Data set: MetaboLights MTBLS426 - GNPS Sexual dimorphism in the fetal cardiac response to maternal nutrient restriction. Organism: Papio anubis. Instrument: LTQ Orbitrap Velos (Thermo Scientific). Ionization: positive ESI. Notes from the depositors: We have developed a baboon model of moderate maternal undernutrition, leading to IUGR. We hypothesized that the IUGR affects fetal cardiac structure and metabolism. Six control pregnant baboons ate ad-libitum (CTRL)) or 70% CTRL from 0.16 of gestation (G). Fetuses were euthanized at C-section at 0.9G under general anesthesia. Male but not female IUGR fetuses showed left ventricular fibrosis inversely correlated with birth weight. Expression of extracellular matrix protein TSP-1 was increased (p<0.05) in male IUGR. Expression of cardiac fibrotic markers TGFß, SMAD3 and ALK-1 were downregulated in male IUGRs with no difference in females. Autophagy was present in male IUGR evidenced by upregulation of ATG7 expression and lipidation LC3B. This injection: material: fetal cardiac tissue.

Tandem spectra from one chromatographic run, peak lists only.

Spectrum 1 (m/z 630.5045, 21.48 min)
[613.5218,23]
[612.5136,14]
[489.4211,2]
[417.2689,90]
[416.2789,100]
[415.2909,48]
[372.2376,2]
[177.0210,3]
[132.9469,3]

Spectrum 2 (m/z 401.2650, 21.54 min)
[392.8678,21]
[391.9309,3]
[384.4237,9]
[383.4344,27]
[382.7559,6]
[377.9701,2]
[365.4443,4]
[359.3358,4]
[357.2440,3]
[343.3492,4]
[342.3058,25]
[341.3004,100]
[327.3067,10]
[311.3821,14]
[300.2401,4]
[297.2734,2]
[284.3542,24]
[283.2671,49]
[273.2933,3]
[269.2492,2]
[260.0174,2]
[255.2857,3]
[229.1601,2]
[205.1611,2]
[199.9849,3]
[151.0801,2]
[85.0520,9]

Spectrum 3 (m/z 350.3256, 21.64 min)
[341.1907,4]
[336.3680,2]
[333.2869,100]
[332.3112,45]
[318.3633,3]
[308.3099,2]
[305.1413,10]
[293.1336,5]
[288.3015,3]
[287.3506,3]
[278.1881,5]
[275.1563,5]
[266.2054,9]
[264.2511,6]
[236.2470,6]
[208.0945,4]
[200.0132,5]
[195.2356,4]
[185.0070,3]
[184.0886,7]
[177.1240,10]
[151.1272,6]
[145.0361,2]
[90.0831,4]

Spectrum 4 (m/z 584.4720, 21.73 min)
[568.5324,28]
[567.5253,10]
[372.2471,89]
[371.2877,100]
[177.0846,3]
[132.9914,3]

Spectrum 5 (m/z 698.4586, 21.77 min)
[681.5391,6]
[680.4368,11]
[666.4514,36]
[664.5240,89]
[655.3663,3]
[649.5237,100]
[648.5540,17]
[639.5798,2]
[626.5670,2]
[621.6879,10]
[608.5065,2]
[600.4869,2]
[591.3731,4]
[580.3532,2]
[557.4980,6]
[440.2350,2]
[439.3787,4]
[341.2749,2]
[183.9990,6]

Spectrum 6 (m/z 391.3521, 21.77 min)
[354.1960,3]
[307.3299,4]
[294.3169,5]
[293.3029,14]
[206.1987,4]
[177.8068,4]
[167.0341,12]
[167.0008,21]
[149.0232,100]
[148.9896,10]
[134.0209,4]
[96.0961,4]
[90.0978,3]

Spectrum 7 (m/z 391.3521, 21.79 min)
[374.3315,5]
[373.3915,19]
[363.3932,2]
[355.4245,3]
[347.3756,2]
[332.1508,4]
[331.2967,7]
[321.3888,5]
[279.1264,100]
[261.1704,13]
[251.1712,2]
[209.1488,2]
[177.1074,2]
[167.0262,29]
[148.9455,62]
[113.0419,20]
[71.0770,6]

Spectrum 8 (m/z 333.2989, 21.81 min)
[324.7329,59]
[317.2108,31]
[315.3821,100]
[301.1949,59]
[298.2416,12]
[297.3612,20]
[291.0468,11]
[287.2394,25]
[269.0452,30]
[267.0348,23]
[263.3094,15]
[255.0885,17]
[254.1196,10]
[251.1166,30]
[249.2058,26]
[241.2303,30]
[237.0944,7]
[235.1038,6]
[231.2118,8]
[222.1900,15]
[221.2480,34]
[195.0956,10]
[193.0039,24]
[191.0859,21]
[183.1067,9]
[181.0991,7]
[177.1261,19]
[162.9411,7]
[161.1948,8]
[153.1086,19]
[151.0574,10]
[136.0669,7]
[132.0860,7]
[111.9743,7]
[105.0259,13]
[95.0521,15]

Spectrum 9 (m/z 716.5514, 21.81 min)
[657.3754,7]
[575.5007,4]
[533.3843,7]
[341.3054,4]
[221.1374,3]
[184.0730,90]
[177.1119,24]
[175.0961,3]
[133.0857,100]
[131.0705,5]
[117.0908,5]
[97.1009,3]

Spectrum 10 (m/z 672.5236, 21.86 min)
[613.3469,3]
[579.3055,7]
[531.3654,4]
[489.3550,10]
[481.3300,2]
[341.3062,2]
[221.1378,4]
[184.0730,62]
[177.1119,29]
[175.0963,2]
[133.0858,100]
[131.0699,4]
[117.0908,7]
[97.1011,2]

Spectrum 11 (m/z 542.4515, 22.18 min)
[360.1974,3]
[329.2063,44]
[328.2046,41]
[327.2011,19]
[285.1801,4]
[284.1783,6]
[283.2628,6]
[283.1758,4]
[241.1536,3]
[240.1520,3]
[239.1494,4]
[222.1410,3]
[221.1379,4]
[215.1269,4]
[185.1183,2]
[179.1167,7]
[178.1152,15]
[177.1120,27]
[135.0900,14]
[134.0892,37]
[133.0858,100]
[91.0633,3]
[90.0627,3]

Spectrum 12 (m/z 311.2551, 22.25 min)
[294.0314,4]
[293.2831,100]
[280.1565,8]
[279.2841,8]
[275.2936,41]
[269.9797,4]
[265.1539,8]
[255.1304,5]
[253.0596,5]
[252.1721,5]
[251.1968,10]
[237.1509,11]
[233.1560,5]
[229.1784,6]
[227.7454,2]
[209.2567,4]
[205.2325,5]
[201.1667,3]
[198.9566,8]
[195.1088,3]
[191.1289,10]
[179.1109,4]
[170.8552,4]
[160.9990,14]
[155.0911,3]
[153.0343,7]
[151.1873,11]
[139.0942,5]
[137.0734,7]
[135.0540,10]
[123.9888,3]
[123.0229,5]
[110.0073,3]
[97.1151,7]
[95.0302,3]
[80.9786,3]

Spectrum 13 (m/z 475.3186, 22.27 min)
[467.4614,9]
[459.3426,13]
[458.5085,50]
[457.5185,100]
[456.7996,8]
[453.0681,12]
[446.0889,24]
[445.4272,16]
[433.3734,20]
[430.4529,12]
[428.9778,8]
[420.4649,8]
[419.3338,74]
[417.4499,14]
[416.4847,11]
[415.5033,36]
[409.1571,16]
[397.4103,8]
[394.7995,8]
[390.9785,16]
[381.4570,11]
[379.3213,9]
[371.2591,8]
[362.4366,8]
[355.2660,16]
[339.4156,19]
[327.3054,21]
[281.3172,53]
[279.0891,30]
[261.2693,8]
[247.2847,18]
[243.2911,9]
[221.2698,9]
[193.1224,8]
[177.0320,9]
[165.1567,7]

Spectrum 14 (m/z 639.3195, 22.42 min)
[622.5596,3]
[621.4836,5]
[611.4144,100]
[604.5212,5]
[583.3151,24]
[527.2410,2]
[498.5239,2]
[433.2223,3]
[369.2071,11]

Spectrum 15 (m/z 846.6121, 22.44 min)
[829.6954,100]
[828.7246,12]
[785.7235,4]
[741.5490,2]
[547.4149,3]
[415.3206,6]
[327.2689,3]
[283.2345,78]

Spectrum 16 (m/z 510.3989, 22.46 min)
[493.4224,67]
[492.4386,67]
[480.8029,3]
[478.3781,23]
[475.5230,30]
[474.6635,3]
[452.3593,3]
[450.3940,4]
[449.4232,4]
[444.3505,6]
[391.4131,3]
[369.4241,3]
[297.1706,100]
[283.2133,4]
[279.2179,21]
[263.1706,9]
[251.1999,16]
[239.2322,6]
[198.0416,13]
[191.0340,3]
[184.0996,17]
[175.0861,8]

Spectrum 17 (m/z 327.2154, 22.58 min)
[318.3239,16]
[309.3706,46]
[300.9615,4]
[291.3248,5]
[285.2145,3]
[284.0262,4]
[283.3130,32]
[269.9146,2]
[268.1531,3]
[267.1575,11]
[265.3004,9]
[251.0960,31]
[249.1829,3]
[239.2272,28]
[221.1294,36]
[215.2632,3]
[197.1811,19]
[179.1903,5]
[177.8371,3]
[177.0841,51]
[175.0820,4]
[169.1386,2]
[151.1506,6]
[145.1900,3]
[141.0910,2]
[133.0029,100]
[113.0818,3]
[89.0901,33]

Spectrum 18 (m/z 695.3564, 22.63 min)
[687.0452,25]
[686.4037,39]
[683.7366,27]
[679.1985,30]
[677.9225,65]
[677.1021,35]
[669.1085,20]
[662.5745,11]
[660.6118,15]
[659.4691,25]
[658.8449,9]
[656.7321,24]
[652.3894,21]
[650.5223,13]
[648.5912,17]
[639.4930,38]
[636.5720,14]
[603.4988,17]
[572.1258,15]
[554.4879,21]
[547.4241,11]
[546.3735,19]
[504.4748,11]
[490.9153,10]
[482.3173,17]
[479.5343,13]
[439.3983,15]
[390.3245,14]
[389.3066,12]
[367.8016,19]
[356.2648,9]
[339.2946,9]
[333.3243,8]
[285.2521,10]
[184.0696,100]
[175.1377,16]

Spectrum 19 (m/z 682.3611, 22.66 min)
[638.3094,5]
[637.3052,52]
[582.2462,9]
[581.2426,100]
[525.1796,17]
[393.0863,4]
[184.0731,2]

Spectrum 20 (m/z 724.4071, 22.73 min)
[681.6397,4]
[581.2501,5]
[552.4935,3]
[525.1564,8]
[364.2608,11]
[361.2739,16]
[341.3057,5]
[198.2217,3]
[184.0729,100]
[177.1118,3]
[133.0860,5]
[129.0543,4]
[128.8903,3]
[121.1007,3]
[93.0669,3]
[93.0625,3]

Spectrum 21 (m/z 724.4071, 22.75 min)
[715.1104,5]
[713.0534,7]
[707.6147,9]
[706.5347,60]
[705.6534,8]
[704.9526,8]
[703.3453,10]
[692.5105,22]
[690.6494,27]
[689.9529,7]
[687.9653,7]
[678.0034,7]
[675.5557,35]
[674.5466,15]
[665.6076,9]
[664.4283,8]
[659.5927,5]
[656.5665,10]
[652.5721,8]
[647.6697,10]
[638.3241,6]
[637.2933,17]
[626.6347,6]
[622.7783,5]
[617.4454,5]
[614.9365,6]
[606.6802,6]
[583.6361,19]
[576.5084,7]
[460.4178,6]
[439.7072,8]
[425.3944,7]
[364.2826,100]
[361.3942,44]
[341.4094,8]
[184.0460,28]

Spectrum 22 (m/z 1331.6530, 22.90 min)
[1297.0630,18]
[1289.2228,48]
[1278.0797,22]
[1274.7982,20]
[1270.9843,28]
[1247.2020,28]
[1246.2249,100]
[1239.8110,30]
[1238.3322,20]
[1213.5785,44]
[1207.6414,26]
[1190.7031,26]
[1186.7239,19]
[1185.9459,26]
[1164.6448,32]
[1148.6989,50]
[1120.4471,65]
[1117.4463,32]
[1112.7336,73]
[1102.6146,64]
[1079.9094,22]
[1014.6063,39]
[1009.6777,9]
[1004.4729,77]
[963.5869,22]
[893.6733,23]
[821.7674,36]
[728.3424,26]
[695.3428,24]
[694.4607,76]
[691.1672,31]
[661.5239,25]
[638.6617,15]
[593.1794,35]
[562.3145,24]
[418.1997,41]

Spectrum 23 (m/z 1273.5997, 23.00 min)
[637.3937,100]
[581.3262,43]
[525.2738,16]
[469.1595,3]

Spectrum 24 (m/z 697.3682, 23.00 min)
[659.2889,9]
[637.3051,24]
[581.2424,100]
[525.1786,27]
[393.0859,9]
[283.2618,7]
[185.0759,2]
[184.0730,21]
[133.0860,4]

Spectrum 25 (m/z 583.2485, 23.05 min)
[527.3029,100]
[526.3757,96]
[525.4763,15]
[471.2739,2]
[470.2758,3]

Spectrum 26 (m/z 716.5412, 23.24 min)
[285.2692,46]
[284.2662,97]
[283.2629,100]
[184.0731,44]
[177.1117,2]
[134.0894,4]
[133.0858,16]

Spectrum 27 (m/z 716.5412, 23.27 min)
[699.6401,100]
[698.6172,33]
[671.5549,4]
[575.6716,2]
[503.3939,2]
[416.4254,2]
[285.2812,14]
[284.3060,33]
[283.2864,33]

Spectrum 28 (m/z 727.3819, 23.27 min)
[669.3303,78]
[623.3987,4]
[613.2680,58]
[557.2049,13]
[492.2949,3]
[424.9183,3]
[369.1827,23]
[320.0511,3]
[313.1205,5]
[243.2170,3]
[215.0971,3]
[187.0961,11]
[185.0775,8]
[184.0730,100]
[177.1106,4]
[169.1875,3]
[146.8647,3]
[143.0699,4]
[141.0545,15]
[133.0856,12]
[124.9999,3]
[115.0390,4]
[99.0436,11]
[97.8752,3]
[97.0825,3]

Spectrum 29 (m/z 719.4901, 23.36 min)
[719.4899,100]
[185.0766,1]
[184.0730,11]
[133.0858,1]

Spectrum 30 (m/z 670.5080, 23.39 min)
[615.2738,21]
[614.2697,4]
[559.2096,8]
[558.2072,3]
[371.1879,9]
[370.1853,10]
[369.1827,6]
[314.1230,3]
[284.2659,100]
[283.2626,94]
[184.0728,5]
[181.0260,3]
[134.0890,2]
[133.0858,11]

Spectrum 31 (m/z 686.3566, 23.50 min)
[677.9866,5]
[677.0350,6]
[669.5576,79]
[668.5747,21]
[667.8912,9]
[664.5508,9]
[655.8851,9]
[654.5919,10]
[651.4909,13]
[650.6108,9]
[643.3984,6]
[627.5848,9]
[626.4348,11]
[620.7342,14]
[620.1215,20]
[616.2450,7]
[614.5830,10]
[608.7822,5]
[587.0659,5]
[583.2168,10]
[578.8856,5]
[577.0015,5]
[545.5409,56]
[544.7026,14]
[526.1481,5]
[473.5321,8]
[459.4073,100]
[441.4939,14]
[431.1532,9]
[429.0755,5]
[415.4525,5]
[395.3404,21]
[298.8613,4]
[221.1251,4]
[183.9919,43]
[177.0999,8]

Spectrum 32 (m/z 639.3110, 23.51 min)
[639.3113,27]
[583.2482,100]
[582.2457,22]
[527.1853,21]
[526.1830,9]
[395.0903,3]
[394.0895,4]
[393.0860,2]
[184.0732,4]

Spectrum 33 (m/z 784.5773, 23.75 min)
[767.6370,100]
[766.7363,9]
[752.6440,2]
[725.5570,4]
[724.6311,2]
[723.5914,3]
[441.3911,4]
[353.3495,5]
[335.3690,2]
[309.2728,72]
[183.9797,22]

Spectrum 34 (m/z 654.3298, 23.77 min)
[637.4073,47]
[636.4887,7]
[609.5504,48]
[608.5751,4]
[513.4888,3]
[415.3708,3]
[392.3167,5]
[371.3948,3]
[327.2858,3]
[284.2560,20]
[283.2574,100]

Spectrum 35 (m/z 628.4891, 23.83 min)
[568.3201,3]
[525.2419,8]
[512.2964,3]
[344.0722,2]
[288.0458,4]
[285.2691,66]
[284.2660,100]
[283.2627,90]
[262.0811,38]
[206.0550,6]
[203.0078,16]
[184.0725,5]
[177.1117,4]
[134.0895,4]
[133.0857,13]

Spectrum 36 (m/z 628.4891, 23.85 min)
[611.5754,100]
[610.6456,64]
[609.6422,4]
[285.3115,14]
[284.3237,29]
[283.3180,25]

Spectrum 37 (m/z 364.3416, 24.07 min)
[347.3344,7]
[304.1476,4]
[267.2874,10]
[266.2837,100]
[137.1348,4]
[131.1358,4]
[116.0806,3]
[108.9129,4]

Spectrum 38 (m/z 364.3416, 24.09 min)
[355.8952,15]
[354.9183,5]
[347.3308,100]
[346.3057,10]
[336.2903,2]
[334.6885,6]
[324.2484,6]
[308.3835,4]
[304.2444,3]
[277.2767,4]
[267.2696,3]
[266.2522,10]
[261.1950,2]
[253.9404,3]
[224.2536,2]
[195.1028,6]
[192.9978,2]
[151.1263,15]
[138.0759,2]
[123.1236,3]

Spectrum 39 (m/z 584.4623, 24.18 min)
[285.2688,81]
[284.2662,100]
[283.2631,85]
[134.0891,2]
[133.0858,7]

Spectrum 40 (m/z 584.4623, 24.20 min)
[567.5941,100]
[566.8285,16]
[285.3312,12]
[284.3162,15]
[283.3189,12]
